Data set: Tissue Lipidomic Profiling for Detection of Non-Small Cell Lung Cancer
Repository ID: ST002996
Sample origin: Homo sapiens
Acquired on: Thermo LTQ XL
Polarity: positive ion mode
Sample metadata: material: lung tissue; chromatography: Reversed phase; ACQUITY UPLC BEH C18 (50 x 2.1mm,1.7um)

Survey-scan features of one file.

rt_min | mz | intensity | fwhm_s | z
4.11 | 719.5693 | 7.6e6 | 16 | 1
4.11 | 828.5522 | 2.8e6 | 12 | 1
4.11 | 698.4747 | 9.6e5 | 17 | -
4.11 | 215.1641 | 6.9e5 | 91 | -
4.11 | 703.7073 | 6.0e5 | 11 | -
4.13 | 687.5427 | 6.9e6 | 16 | 1
4.13 | 782.5313 | 3.8e6 | 79 | 1
4.13 | 714.5059 | 3.8e6 | 42 | 1
4.13 | 793.4984 | 2.5e6 | 19 | -
4.13 | 735.5639 | 2.2e6 | 15 | 1
4.13 | 741.5248 | 1.4e6 | 20 | -
4.13 | 705.7227 | 1.4e6 | 8 | -
4.13 | 924.5596 | 9.8e5 | 11 | 1
4.13 | 634.4792 | 9.3e5 | 17 | -
4.13 | 412.4145 | 8.8e5 | 10 | -
4.13 | 677.6915 | 8.6e5 | 11 | -
4.13 | 679.7067 | 8.3e5 | 9 | -
4.13 | 731.7382 | 7.9e5 | 7 | -
4.13 | 710.5569 | 7.3e5 | 20 | -
4.17 | 608.4645 | 4.1e6 | 14 | 1
4.17 | 754.5055 | 2.6e6 | 24 | -
4.17 | 852.6092 | 1.9e6 | 61 | -
4.17 | 580.4695 | 1.4e6 | 14 | 1
4.17 | 759.5360 | 1.1e6 | 26 | -
4.17 | 760.5831 | 9.5e5 | 29 | 1
4.17 | 337.2647 | 5.3e5 | 16 | -
4.17 | 762.5623 | 4.6e5 | 17 | -
4.19 | 748.5232 | 4.8e6 | 15 | -
4.19 | 701.5201 | 2.4e6 | 11 | -
4.19 | 820.5462 | 2.3e6 | 11 | -
4.19 | 878.5697 | 1.5e6 | 10 | 1
4.19 | 582.5448 | 1.4e6 | 12 | 1
4.19 | 894.5991 | 6.9e5 | 12 | -
4.19 | 242.2477 | 5.5e5 | 12 | -
4.21 | 691.5378 | 3.9e6 | 15 | 1
4.21 | 691.5070 | 2.7e6 | 35 | 1
4.21 | 700.5179 | 1.5e6 | 12 | -
4.21 | 933.5693 | 9.2e5 | 7 | 1
4.21 | 631.4923 | 5.7e5 | 38 | -
4.21 | 266.1725 | 4.9e5 | 12 | -
